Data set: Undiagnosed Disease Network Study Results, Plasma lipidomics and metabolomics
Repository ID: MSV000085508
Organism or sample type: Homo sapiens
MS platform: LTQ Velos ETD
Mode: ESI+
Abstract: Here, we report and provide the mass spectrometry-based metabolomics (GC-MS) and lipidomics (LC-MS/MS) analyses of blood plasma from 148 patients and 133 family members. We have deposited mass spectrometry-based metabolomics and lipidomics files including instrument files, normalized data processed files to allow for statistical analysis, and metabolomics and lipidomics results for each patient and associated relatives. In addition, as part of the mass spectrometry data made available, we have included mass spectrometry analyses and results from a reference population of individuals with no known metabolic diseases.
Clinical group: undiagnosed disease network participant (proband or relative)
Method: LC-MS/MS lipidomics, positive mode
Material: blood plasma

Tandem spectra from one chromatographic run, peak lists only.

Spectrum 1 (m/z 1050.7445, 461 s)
very strong [over 70%] | 184.0732
strong [30 to 70%] | 104.1067 / 529.3989 / 522.3558
weak [up to 10%] | 523.3585 / 511.3886 / 504.3452 / 530.4018 / 258.1100 / 185.0767 / 124.9997

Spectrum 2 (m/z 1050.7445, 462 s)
very strong [over 70%] | 529.4180 / 522.4126
strong [30 to 70%] | 632.4927 / 625.4623
medium [10 to 30%] | 511.4202 / 504.3746
weak [up to 10%] | 536.3884 / 543.4642 / 528.5811 / 523.4073 / 991.8498

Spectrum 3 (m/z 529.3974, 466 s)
very strong [over 70%] | 512.3966
strong [30 to 70%] | 511.4358 / 184.0507
weak [up to 10%] | 185.0996

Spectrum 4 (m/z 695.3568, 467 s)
very strong [over 70%] | 637.4343
strong [30 to 70%] | 678.5830 / 677.5981 / 184.0971
medium [10 to 30%] | 687.0441 / 638.4329 / 670.6481 / 679.4602 / 592.2019 / 556.5641 / 522.3780 / 555.7842 / 593.1852 / 636.4759 / 657.1104 / 461.0648 / 659.4680
weak [up to 10%] | 308.3813 / 309.3615 / 686.1296 / 635.5720 / 639.4015 / 581.5182 / 658.4010 / 655.3176 / 395.3552 / 557.3057 / 640.3710 / 667.0568 / 650.2407 / 566.3372 / 619.4211 / 510.3189 / 549.6490 / 562.8436 / 552.9456

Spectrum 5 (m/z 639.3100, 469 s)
very strong [over 70%] | 583.2479
strong [30 to 70%] | 582.2453 / 527.1858
medium [10 to 30%] | 526.1832 / 639.3112
weak [up to 10%] | 394.0894 / 395.0910 / 393.0860 / 338.0268 / 337.0238 / 471.1226 / 525.1805 / 470.1202 / 339.0281 / 581.2440

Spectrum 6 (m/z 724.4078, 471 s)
very strong [over 70%] | 638.2812
medium [10 to 30%] | 637.3869 / 706.3920
weak [up to 10%] | 707.4440 / 665.3889 / 621.2116 / 648.3311 / 692.2800 / 675.4550 / 664.3267 / 690.4601 / 689.3099

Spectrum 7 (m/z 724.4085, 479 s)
very strong [over 70%] | 638.3309
strong [30 to 70%] | 706.4557 / 707.6421 / 665.4713
medium [10 to 30%] | 621.2640 / 663.3391 / 694.3801 / 637.3311 / 689.5577 / 664.4750
weak [up to 10%] | 603.4578 / 666.5436 / 643.8015 / 690.6074 / 661.4321 / 639.3865 / 566.3555 / 702.4604 / 647.5005 / 675.4664 / 715.0488 / 548.5086 / 541.4819 / 573.3602 / 705.1763 / 394.3428 / 291.3553 / 629.6428 / 454.0513 / 715.9957 / 655.5341 / 652.2568 / 518.3311 / 356.1550 / 533.5629 / 676.3085

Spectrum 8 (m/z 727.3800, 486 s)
very strong [over 70%] | 669.3303
strong [30 to 70%] | 727.3846 / 613.2675
weak [up to 10%] | 369.1822 / 557.1984

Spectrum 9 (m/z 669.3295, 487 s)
very strong [over 70%] | 613.2684 / 369.1823
strong [30 to 70%] | 557.2064 / 669.3311 / 313.1198
medium [10 to 30%] | 181.0260 / 283.1091
weak [up to 10%] | 245.0938 / 501.1438 / 383.1976 / 339.1719 / 189.0311 / 353.1879 / 227.0470

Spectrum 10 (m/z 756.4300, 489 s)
very strong [over 70%] | 669.3314
strong [30 to 70%] | 613.2693 / 133.0860
medium [10 to 30%] | 756.4273 / 369.1826
weak [up to 10%] | 177.1148 / 281.2501 / 254.0104 / 124.0816 / 518.8038 / 466.1641 / 191.8922 / 416.0098 / 466.9827 / 174.0304 / 396.0572 / 716.4900 / 589.6088 / 257.9229 / 106.9819 / 101.9411 / 164.8050

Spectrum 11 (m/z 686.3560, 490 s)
very strong [over 70%] | 445.2690 / 255.2314 / 468.1409 / 571.4048
strong [30 to 70%] | 104.1068 / 184.0733 / 249.9736 / 569.4022
medium [10 to 30%] | 133.0866 / 512.4382 / 163.9629 / 676.6400 / 149.8653 / 642.2563 / 593.2327 / 596.4268

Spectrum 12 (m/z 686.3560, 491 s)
very strong [over 70%] | 669.4583
medium [10 to 30%] | 571.4459 / 504.4465 / 668.6888 / 468.1527
weak [up to 10%] | 627.4380 / 477.3417 / 610.4067 / 431.1584 / 628.4091 / 569.5081 / 626.3337 / 583.0879 / 667.6456
